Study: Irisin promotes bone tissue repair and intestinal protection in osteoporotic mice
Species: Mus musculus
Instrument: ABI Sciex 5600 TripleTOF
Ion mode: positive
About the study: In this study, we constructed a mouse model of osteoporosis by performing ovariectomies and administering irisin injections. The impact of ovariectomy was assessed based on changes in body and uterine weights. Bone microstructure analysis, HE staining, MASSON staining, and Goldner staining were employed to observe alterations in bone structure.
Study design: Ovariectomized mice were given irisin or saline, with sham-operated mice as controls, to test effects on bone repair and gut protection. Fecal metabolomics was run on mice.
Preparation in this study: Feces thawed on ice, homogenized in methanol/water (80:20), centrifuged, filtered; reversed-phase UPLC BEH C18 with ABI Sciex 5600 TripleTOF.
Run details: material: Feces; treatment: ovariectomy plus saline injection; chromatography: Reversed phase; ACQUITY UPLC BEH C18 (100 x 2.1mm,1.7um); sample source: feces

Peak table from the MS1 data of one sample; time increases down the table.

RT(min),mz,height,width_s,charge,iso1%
4.12,171.102,1.6e6,14,-,-
4.12,97.515,1.3e6,53,-,-
4.12,464.284,1.2e6,6,-,-
4.12,527.333,1.1e6,6,-,-
4.12,611.344,1.0e6,6,-,-
4.12,332.279,9.3e5,6,-,-
4.13,276.123,5.5e6,4,1,21
4.13,141.959,2.0e6,58,-,-
4.13,523.338,1.8e6,10,1,32
4.13,110.522,1.6e6,6,-,-
4.13,418.259,1.6e6,6,-,-
4.13,339.253,1.4e6,22,-,-
4.13,334.274,1.4e6,4,-,-
4.13,99.014,1.4e6,28,-,-
4.13,102.536,1.3e6,56,-,-
4.13,321.242,1.2e6,36,-,-
4.13,230.117,1.0e6,6,-,-
4.15,545.380,6.1e6,6,1,33
4.15,196.097,1.2e6,6,-,-
4.16,363.253,4.7e6,5,1,25
4.16,403.353,2.5e6,8,1,23
4.16,333.206,2.1e6,6,-,-
4.16,272.129,1.7e6,5,-,-
4.16,240.123,1.5e6,13,-,-
4.16,264.143,1.3e6,5,-,-
4.16,361.238,1.3e6,10,-,-
4.16,334.295,1.2e6,5,-,-
4.17,320.295,6.9e6,5,1,20
4.17,521.379,1.5e6,6,-,-
4.18,498.289,1.9e6,5,-,-
4.18,516.299,1.2e6,5,-,-
4.18,480.278,1.1e6,5,-,-
4.18,345.217,1.1e6,4,-,-
4.18,244.227,8.9e5,4,-,-
4.19,307.263,1.3e6,9,-,-
4.19,455.351,1.1e6,6,-,-
4.20,369.225,6.4e6,4,1,18
4.20,275.200,5.4e6,5,1,24
4.20,401.162,4.9e6,4,1,21
4.20,511.337,4.5e6,6,1,27
4.20,213.612,3.8e6,4,2,30
4.20,427.267,2.4e6,7,1,21
4.20,385.199,2.2e6,4,-,-
4.20,364.269,1.9e6,5,-,-
4.20,269.175,1.7e6,8,-,-
4.20,325.274,1.2e6,5,-,-
4.20,202.104,1.1e6,5,-,-
4.20,215.164,1.1e6,8,-,-
4.20,369.264,9.9e5,8,-,-
4.20,440.194,8.9e5,7,-,-
4.20,443.241,8.9e5,6,-,-
4.21,199.133,3.1e6,5,-,-
4.21,217.143,2.7e6,4,-,-
4.21,153.127,2.1e6,41,-,-
4.21,287.185,1.9e6,6,-,-
4.21,169.086,1.2e6,8,-,-
4.21,251.125,1.2e6,5,-,-
4.21,422.311,1.1e6,8,-,-
4.21,222.119,1.0e6,6,-,-
4.23,229.143,7.1e6,6,1,12
4.23,401.280,1.3e6,12,-,-
4.23,207.065,1.1e6,43,-,-
4.24,375.322,5.1e6,8,1,26
4.24,111.039,3.9e6,75,-,-
4.24,234.222,3.4e6,6,1,20
4.24,377.269,1.7e6,5,-,-
4.24,486.369,1.6e6,4,-,-
4.24,312.144,1.3e6,6,-,-
4.24,436.325,9.0e5,4,-,-
4.25,358.186,2.4e6,8,-,-
4.25,420.274,2.0e6,10,-,-
4.25,110.522,1.7e6,10,-,-
4.25,271.060,1.6e6,6,-,-
4.26,339.232,1.7e6,4,-,-
4.26,334.238,1.6e6,5,-,-
4.26,375.253,1.5e6,6,-,-
4.26,357.243,1.2e6,5,-,-
4.27,498.324,6.0e6,5,1,28
4.27,317.149,2.8e6,8,1,20
4.28,209.081,7.7e6,5,1,12
4.28,177.054,6.8e6,10,1,11
4.28,365.316,6.1e6,3,1,24
4.28,243.101,3.8e6,5,-,-
4.28,525.353,3.6e6,8,1,31
4.28,370.259,2.2e6,8,-,-
4.28,412.305,1.5e6,4,-,-
4.29,182.118,3.6e6,7,-,-
4.29,318.279,1.5e6,4,-,-
4.29,426.296,9.2e5,12,-,-
4.31,250.144,1.8e6,8,-,-
4.31,206.622,1.1e6,5,-,-
4.32,382.154,5.9e6,5,1,15
4.32,211.133,3.9e6,36,-,-
4.32,165.127,2.3e6,12,-,-
4.32,250.216,1.5e6,5,-,-
4.33,407.300,2.0e6,6,-,-
4.33,244.191,2.0e6,4,-,-
4.33,226.180,1.6e6,6,-,-
4.34,299.128,5.4e6,5,1,20
4.34,331.248,2.2e6,22,-,-
4.34,521.395,1.8e6,3,-,-
4.34,397.342,1.4e6,4,-,-
4.34,331.227,9.1e5,16,-,-
4.35,543.364,8.1e6,7,-,-
4.35,265.151,4.3e6,5,2,33
4.35,393.311,3.5e6,5,1,19
4.35,609.328,2.4e6,10,-,-
4.35,504.240,1.5e6,4,-,-
4.35,244.638,1.3e6,5,-,-
4.35,320.258,8.9e5,8,-,-
4.36,390.272,3.5e6,19,-,-
4.36,607.312,2.3e6,10,1,38
4.36,260.258,1.1e6,4,-,-
4.38,295.227,8.0e6,20,1,20
4.38,435.322,3.7e6,4,1,21
4.38,313.237,2.4e6,11,1,20
4.38,110.522,1.7e6,5,-,-
4.39,547.395,4.4e6,7,1,33
4.39,99.092,3.0e6,51,-,-
4.39,353.231,2.0e6,9,-,-
4.39,348.274,1.8e6,7,-,-
4.40,544.367,2.4e6,8,-,-
4.40,425.290,2.3e6,5,-,-
4.40,368.291,2.0e6,6,-,-
4.40,480.314,1.8e6,5,-,-
4.41,437.303,9.3e6,10,1,28
4.41,286.166,3.4e6,27,2,22
4.41,325.200,2.0e6,14,-,-
4.41,323.258,1.9e6,6,-,-
4.41,449.338,1.2e6,4,-,-
4.42,285.206,6.0e6,5,1,17
4.42,357.311,4.5e6,3,-,-
4.42,95.086,2.9e6,101,-,-
4.42,303.216,2.4e6,5,-,-
4.42,234.112,1.1e6,4,-,-
4.42,513.353,9.3e5,5,-,-
4.42,414.231,8.9e5,15,-,-
4.43,397.306,6.9e6,7,1,21
4.43,293.650,6.1e6,26,2,42
4.43,487.305,5.3e6,5,1,34
4.43,277.675,2.1e6,27,2,51
4.43,143.107,1.8e6,293,-,-
4.43,439.269,1.3e6,5,-,-
4.43,231.138,1.2e6,6,-,-
4.43,203.143,1.1e6,14,-,-
4.44,401.337,7.8e6,4,1,29
4.44,469.294,3.5e6,10,2,40
4.44,897.537,3.1e6,5,1,65
4.44,163.039,2.9e6,156,-,-
4.44,414.321,2.6e6,8,-,-
4.44,799.571,2.4e6,6,1,54
4.44,90.842,1.9e6,3,-,-
4.44,440.792,1.2e6,18,-,-
4.44,408.310,1.1e6,6,-,-
4.46,105.070,4.9e6,5,-,-
4.46,93.070,2.8e6,5,-,-
4.46,99.136,1.8e6,3,-,-
4.46,334.216,1.5e6,3,-,-
4.46,403.248,1.4e6,10,-,-
4.46,223.169,1.4e6,18,-,-
4.46,395.326,1.4e6,7,-,-
4.46,335.221,1.4e6,43,-,-
4.46,233.153,1.4e6,13,-,-
4.46,369.243,1.3e6,16,-,-
4.46,345.227,1.1e6,5,-,-
4.47,177.127,1.6e6,25,-,-
4.47,244.096,1.5e6,5,-,-
4.47,322.273,1.5e6,5,-,-
4.47,90.953,1.4e6,3,-,-
4.47,115.054,1.4e6,12,-,-
4.48,405.263,9.0e6,7,1,25
4.48,95.086,5.6e6,5,-,-
4.48,147.117,5.4e6,6,-,-
4.48,133.101,4.6e6,12,-,-
4.48,107.086,3.5e6,12,-,-
4.48,135.117,3.2e6,12,-,-
4.48,117.070,2.6e6,11,-,-
4.48,181.122,2.6e6,11,-,-
4.48,416.246,2.0e6,15,-,-
4.48,171.117,1.6e6,7,-,-
4.48,261.185,1.2e6,10,-,-
4.48,189.127,1.2e6,51,-,-
4.48,123.080,1.2e6,55,-,-
4.48,449.276,1.1e6,21,-,-
4.48,217.158,1.1e6,24,-,-
4.48,83.050,1.1e6,11,-,-
4.48,381.279,1.1e6,5,-,-
4.48,215.179,1.1e6,10,-,-
4.48,83.086,9.9e5,22,-,-
4.48,227.143,9.8e5,3,-,-
4.48,227.179,9.8e5,10,-,-
4.48,640.398,9.5e5,11,-,-
4.48,829.564,9.1e5,3,-,-
4.49,393.290,9.9e6,6,1,14
4.49,313.216,9.1e6,6,1,25
4.49,81.070,8.4e6,10,-,-
4.49,119.086,6.9e6,10,-,-
4.49,91.055,6.7e6,12,-,-
4.49,345.278,6.0e6,5,1,22
4.49,161.132,5.9e6,9,1,15
